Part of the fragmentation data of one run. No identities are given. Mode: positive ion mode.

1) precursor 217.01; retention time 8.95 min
strong (>30%): 62.9294 193.9981
medium (5-30%): 122.9615 123.9820 217.0137
weak (<5%): 71.0600 72.0805 109.9667 112.0499 175.9872

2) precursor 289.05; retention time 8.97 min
strong (>30%): 62.9295 193.9983 289.0480
medium (5-30%): 112.0510 122.9617 123.9821 217.0137
weak (<5%): 71.0608 114.0660 175.9867

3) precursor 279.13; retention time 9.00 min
strong (>30%): 166.0729
medium (5-30%): 114.0658 124.0500 167.0558
weak (<5%): 107.0238 142.0612 149.0231 149.0455

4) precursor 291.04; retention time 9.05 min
strong (>30%): 64.9276 195.9972 291.0439
medium (5-30%): 112.0502 124.9594 125.9805 154.0468 219.0139
weak (<5%): 111.9644 177.9866

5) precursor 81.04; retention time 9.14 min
strong (>30%): 53.9978 54.0343
weak (<5%): 72.8793 73.0596

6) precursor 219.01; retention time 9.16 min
strong (>30%): 64.9274 195.9966
medium (5-30%): 84.0444 124.9591 219.0127
weak (<5%): 112.0510 125.9802 130.0502 177.9865

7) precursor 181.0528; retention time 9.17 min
strong (>30%): 69.0335
medium (5-30%): 53.0389 81.0336 87.0264 99.0437 133.0320 145.0324 163.0413 181.0525
weak (<5%): 115.0214

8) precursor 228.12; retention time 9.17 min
strong (>30%): 114.0657 115.0694
medium (5-30%): 115.0624
weak (<5%): 86.0710

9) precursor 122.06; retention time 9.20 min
strong (>30%): 58.0656
medium (5-30%): 61.0109 79.0211 122.0626
weak (<5%): 53.0026 62.9899

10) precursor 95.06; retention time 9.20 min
strong (>30%): 53.9977 54.0342 95.0600
medium (5-30%): 68.0496

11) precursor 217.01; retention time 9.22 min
strong (>30%): 62.9294 193.9980
medium (5-30%): 112.0510 122.9613 123.9819 217.0135
weak (<5%): 55.0543 84.0802 109.9667 175.9878

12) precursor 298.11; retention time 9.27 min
strong (>30%): 114.0656 166.0728
medium (5-30%): 144.1013 167.0554 204.1243 212.0956 215.1041 229.1559 232.1295 262.1642

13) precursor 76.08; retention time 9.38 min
strong (>30%): 58.0655 59.0731

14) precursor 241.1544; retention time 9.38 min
strong (>30%): 58.0653 241.1533
medium (5-30%): 70.0652 84.0811
weak (<5%): 81.0336 98.0962 121.0283 128.1075 168.1011 196.0965

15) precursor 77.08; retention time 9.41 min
strong (>30%): 59.0688 60.0766
medium (5-30%): 77.0789

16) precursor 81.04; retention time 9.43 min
strong (>30%): 53.9977 54.0343

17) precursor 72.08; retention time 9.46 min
strong (>30%): 72.0810
medium (5-30%): 55.0548 57.0579
weak (<5%): 53.0393 56.0498

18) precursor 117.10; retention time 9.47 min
strong (>30%): 58.0656 59.0732 76.0754
weak (<5%): 72.0445 72.0805 74.0964

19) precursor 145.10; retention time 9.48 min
strong (>30%): 62.9294 121.9666
medium (5-30%): 58.0656 59.0688 85.0844 99.0996 103.9554
weak (<5%): 84.0809

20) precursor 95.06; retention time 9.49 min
strong (>30%): 53.9978 54.0344 95.0601
medium (5-30%): 68.0499

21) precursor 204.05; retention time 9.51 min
strong (>30%): 85.0285
medium (5-30%): 60.0810 145.0493
weak (<5%): 57.0337 144.1013

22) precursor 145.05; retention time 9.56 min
strong (>30%): 62.9294 121.9666
medium (5-30%): 58.0652 85.0837 99.0998 103.9550
weak (<5%): 59.0687 84.0810 85.0286 98.0961

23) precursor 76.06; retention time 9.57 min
strong (>30%): 58.0655 59.0731

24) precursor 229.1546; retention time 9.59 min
strong (>30%): 70.0651 229.1533
medium (5-30%): 58.0656 96.0809 142.0866
weak (<5%): 59.0730 60.0811 68.0491 114.0554 114.0911

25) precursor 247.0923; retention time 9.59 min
strong (>30%): 247.0930
medium (5-30%): 70.0289 71.0130 85.0280 90.0550 97.0288 111.0556 115.0392 124.0867 157.0610

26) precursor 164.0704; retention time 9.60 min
strong (>30%): 164.0695
medium (5-30%): 91.0544 100.0242 118.0349 137.0593 149.0471
weak (<5%): 109.0645 118.0651 119.0485 147.0447

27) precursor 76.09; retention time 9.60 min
strong (>30%): 58.0655 59.0730

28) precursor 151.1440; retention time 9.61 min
strong (>30%): 76.0759
medium (5-30%): 58.0656 59.0731

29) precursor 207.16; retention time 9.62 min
strong (>30%): 132.1025
medium (5-30%): 58.0656 59.0732
weak (<5%): 76.0760 89.0597

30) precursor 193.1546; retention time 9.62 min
strong (>30%): 118.0859
medium (5-30%): 58.0652 59.0495 59.0732 76.0754

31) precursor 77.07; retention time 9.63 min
strong (>30%): 59.0688 60.0766

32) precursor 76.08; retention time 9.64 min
strong (>30%): 58.0655 59.0730

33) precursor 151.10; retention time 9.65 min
strong (>30%): 58.0655 76.0759
medium (5-30%): 59.0731

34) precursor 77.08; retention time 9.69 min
strong (>30%): 59.0689 60.0767 77.0789
weak (<5%): 58.0656

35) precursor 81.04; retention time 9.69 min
strong (>30%): 53.9978 54.0343

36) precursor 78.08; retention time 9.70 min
strong (>30%): 58.0656 59.0731
medium (5-30%): 60.0655 60.0723 61.0737 61.0801 78.0800

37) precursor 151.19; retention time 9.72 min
strong (>30%): 58.0655 76.0759
medium (5-30%): 59.0731

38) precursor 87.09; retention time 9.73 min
strong (>30%): 70.0650
medium (5-30%): 53.0389 87.0919

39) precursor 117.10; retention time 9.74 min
strong (>30%): 58.0655 59.0730 76.0759

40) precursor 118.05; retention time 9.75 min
strong (>30%): 58.0656 59.0731

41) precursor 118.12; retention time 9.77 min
strong (>30%): 58.0656 59.0731

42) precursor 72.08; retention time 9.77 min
strong (>30%): 72.0810
medium (5-30%): 55.0547 57.0574
weak (<5%): 53.0393 56.0497 57.0198 64.0146

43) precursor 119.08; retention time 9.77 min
strong (>30%): 58.0656 59.0687 59.0730 60.0767

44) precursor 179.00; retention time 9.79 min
strong (>30%): 104.9682 119.9916
medium (5-30%): 58.0655 90.9160 100.9365 102.9524 122.9784 136.9939 156.0075 160.9939

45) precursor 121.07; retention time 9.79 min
strong (>30%): 58.0656 59.0688 121.0686
medium (5-30%): 104.0661
weak (<5%): 103.0575

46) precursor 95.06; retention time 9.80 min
strong (>30%): 53.9978 54.0343 95.0601
medium (5-30%): 68.0496

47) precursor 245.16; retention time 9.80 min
strong (>30%): 70.0651 71.0607 158.0815 245.1603
medium (5-30%): 71.0492 115.0870 116.0711 157.0981 175.1076 214.1200

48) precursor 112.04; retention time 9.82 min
strong (>30%): 95.0601 112.0397
medium (5-30%): 95.0364
weak (<5%): 57.0452 68.0497 97.0756

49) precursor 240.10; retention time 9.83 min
strong (>30%): 157.0720 181.0705 189.8798 223.0686
medium (5-30%): 105.9481 124.0513 142.0609 152.0801

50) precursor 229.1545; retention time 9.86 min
strong (>30%): 70.0651 229.1533
medium (5-30%): 58.0652 60.0810 96.0810 142.0866
weak (<5%): 68.0496 114.0544 114.0911 124.0762

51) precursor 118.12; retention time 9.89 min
strong (>30%): 58.0652 59.0732

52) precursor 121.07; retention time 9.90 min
strong (>30%): 59.0688 61.0397
medium (5-30%): 58.0655 121.0685
weak (<5%): 59.0624 60.0765 104.0658

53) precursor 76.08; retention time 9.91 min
strong (>30%): 58.0655 59.0731

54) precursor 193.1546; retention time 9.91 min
strong (>30%): 118.0860
medium (5-30%): 58.0652 59.0732 76.0754
weak (<5%): 59.0494 74.0964

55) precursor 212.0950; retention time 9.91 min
strong (>30%): 212.0958
medium (5-30%): 58.0653 72.0806 90.0915 123.0109
weak (<5%): 53.0023 59.0494 70.0649 88.0753 168.0680

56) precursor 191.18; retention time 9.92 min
strong (>30%): 118.0860
medium (5-30%): 58.0656 59.0731

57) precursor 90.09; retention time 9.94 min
strong (>30%): 72.0811 90.0912
medium (5-30%): 70.0651
weak (<5%): 57.0574

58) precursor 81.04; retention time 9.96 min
strong (>30%): 53.9977 54.0343

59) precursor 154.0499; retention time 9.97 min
strong (>30%): 154.0504
medium (5-30%): 80.0491 96.0443 108.0443 109.0527 126.0551
weak (<5%): 81.0336 81.0572 136.0394 141.0417

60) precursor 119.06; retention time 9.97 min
strong (>30%): 58.0652 59.0687 59.0730 60.0767
medium (5-30%): 60.0699

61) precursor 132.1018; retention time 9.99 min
strong (>30%): 86.0967 132.1025
medium (5-30%): 58.0655 69.0699
weak (<5%): 59.0731 68.9726 88.0761 114.0912

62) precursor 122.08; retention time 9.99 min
strong (>30%): 61.0398 62.0370 62.0430
medium (5-30%): 58.0656

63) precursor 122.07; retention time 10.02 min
strong (>30%): 61.0398 62.0370 62.0430
medium (5-30%): 58.0655

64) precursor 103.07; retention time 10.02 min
strong (>30%): 61.0399 62.0430
medium (5-30%): 62.0371

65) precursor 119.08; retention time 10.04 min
strong (>30%): 58.0653 59.0687 59.0731 60.0767
weak (<5%): 73.0839

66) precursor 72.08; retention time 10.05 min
strong (>30%): 72.0810
medium (5-30%): 55.0548 57.0574
weak (<5%): 50.0779 53.0389

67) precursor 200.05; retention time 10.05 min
strong (>30%): 56.9652 135.0082
medium (5-30%): 116.9970 133.9360 153.0184 177.0311
weak (<5%): 68.8982 93.0981 149.8251

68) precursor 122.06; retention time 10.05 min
strong (>30%): 61.0399 62.0371 62.0431
medium (5-30%): 58.0656

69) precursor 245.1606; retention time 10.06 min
strong (>30%): 70.0651 71.0602 245.1595
medium (5-30%): 71.0494 115.0860 116.0699 157.0980 158.0815 175.1076 214.1172

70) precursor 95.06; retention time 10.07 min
strong (>30%): 53.9978 54.0343 95.0600
medium (5-30%): 68.0497
weak (<5%): 87.8774

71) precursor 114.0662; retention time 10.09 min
strong (>30%): 114.0657
medium (5-30%): 86.0711
weak (<5%): 63.0108 86.0604 104.0812

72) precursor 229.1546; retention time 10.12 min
strong (>30%): 70.0651 229.1532
medium (5-30%): 58.0653 60.0812 96.0811 142.0865
weak (<5%): 68.0496 96.0444 97.0475 114.0555

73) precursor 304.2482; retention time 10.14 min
strong (>30%): 69.0700 111.1164
medium (5-30%): 53.0023 55.0544 199.1682

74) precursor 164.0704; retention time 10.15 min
strong (>30%): 164.0714
medium (5-30%): 91.0545 137.0593 149.0473
weak (<5%): 100.0242 109.0645 118.0348 118.0653 119.0497 147.0447

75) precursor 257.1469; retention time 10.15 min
strong (>30%): 140.0678 212.0950
medium (5-30%): 74.0963
weak (<5%): 58.0655 114.0888 233.0652 257.1447

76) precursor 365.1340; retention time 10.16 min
strong (>30%): 138.0554
medium (5-30%): 94.0650 96.0442 110.0596

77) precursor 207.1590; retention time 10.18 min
strong (>30%): 89.0596
medium (5-30%): 55.0543 57.0700 83.0851 101.0954 124.0867 133.0858 151.0976 165.1150
weak (<5%): 107.0698

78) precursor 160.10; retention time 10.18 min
strong (>30%): 116.0473
medium (5-30%): 114.0908 160.0967
weak (<5%): 58.0655 72.0804 142.0865

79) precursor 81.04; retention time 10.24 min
strong (>30%): 53.9978 54.0343

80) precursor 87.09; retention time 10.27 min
strong (>30%): 70.0650
medium (5-30%): 53.0390 87.0918
weak (<5%): 58.0655

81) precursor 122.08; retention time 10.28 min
strong (>30%): 61.0399 62.0371 62.0431
medium (5-30%): 58.0656
weak (<5%): 59.0554 81.0447 95.0610 106.0578

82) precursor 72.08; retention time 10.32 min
strong (>30%): 72.0810
medium (5-30%): 55.0547 57.0578
weak (<5%): 56.0498 60.9589 63.9632 70.0488

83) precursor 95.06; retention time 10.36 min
strong (>30%): 53.9977 54.0343 95.0600
medium (5-30%): 68.0497
weak (<5%): 78.9499

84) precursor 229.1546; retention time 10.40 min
strong (>30%): 70.0651 229.1533
medium (5-30%): 58.0652 60.0811 96.0810 142.0866
weak (<5%): 68.0497 114.0553 132.0651

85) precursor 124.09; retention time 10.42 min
strong (>30%): 124.0866
medium (5-30%): 83.0607 96.0443

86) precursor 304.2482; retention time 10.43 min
strong (>30%): 69.0701 111.1165
medium (5-30%): 53.0024 55.0544 199.1687
weak (<5%): 71.0492 85.0288 260.1472

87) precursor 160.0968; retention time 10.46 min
strong (>30%): 160.0968
medium (5-30%): 58.0652 70.0651 88.0754 114.0911
weak (<5%): 71.0492 72.0804 100.0754 102.0549 142.0865

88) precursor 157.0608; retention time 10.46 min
strong (>30%): 82.0526 83.0600 111.0553 157.0607
medium (5-30%): 81.0448 111.0916
weak (<5%): 56.0498 70.0649 130.0642

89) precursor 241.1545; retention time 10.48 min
strong (>30%): 241.1533
medium (5-30%): 58.0653 70.0650 84.0804
weak (<5%): 72.0805 98.0961 128.1071 144.1029 168.1010 196.0960

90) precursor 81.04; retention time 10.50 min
strong (>30%): 54.0343
medium (5-30%): 53.9978

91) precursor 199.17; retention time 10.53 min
strong (>30%): 69.0700 111.1162
medium (5-30%): 53.0027 55.0547
weak (<5%): 57.0701 71.0492 74.0964 83.0859 178.7820

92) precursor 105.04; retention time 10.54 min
strong (>30%): 58.0655 59.0687

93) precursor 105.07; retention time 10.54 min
strong (>30%): 58.0655 59.0687

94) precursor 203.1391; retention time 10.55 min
strong (>30%): 100.0754 203.1380
medium (5-30%): 58.0655 72.0445 84.0810 98.0602 112.1117 126.0915 129.1390
weak (<5%): 125.1078

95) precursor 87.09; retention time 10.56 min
strong (>30%): 70.0650
medium (5-30%): 53.0391 58.0655 87.0919

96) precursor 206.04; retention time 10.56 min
strong (>30%): 132.0436 178.0496
medium (5-30%): 104.0490
weak (<5%): 53.0389 105.0335 107.0604 147.0633 189.0734

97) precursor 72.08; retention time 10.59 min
strong (>30%): 55.0548 72.0810
medium (5-30%): 57.0575
weak (<5%): 53.0389 56.0498 68.9264

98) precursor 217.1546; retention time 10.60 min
strong (>30%): 84.0811 217.1534
medium (5-30%): 56.0500 67.0546 130.0869 130.1220 175.1429
weak (<5%): 98.0960 114.1280 126.0916

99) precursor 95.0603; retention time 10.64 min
strong (>30%): 53.9978 54.0343 95.0601
medium (5-30%): 68.0497

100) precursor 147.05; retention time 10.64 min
strong (>30%): 64.9274 123.9650
medium (5-30%): 86.0597 101.0789 105.9541
weak (<5%): 61.0108 83.0685

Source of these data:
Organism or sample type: Homo sapiens
Instrument: Q Exactive
Study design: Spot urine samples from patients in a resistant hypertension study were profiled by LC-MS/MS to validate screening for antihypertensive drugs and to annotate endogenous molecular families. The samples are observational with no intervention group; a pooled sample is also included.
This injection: material: urine; clinical group: resistant hypertension patients; method: pHILIC, Q Exactive, positive mode MS/MS; extract: chloroform/methanol/water (1:3:1); smoking: ExSmoker
Data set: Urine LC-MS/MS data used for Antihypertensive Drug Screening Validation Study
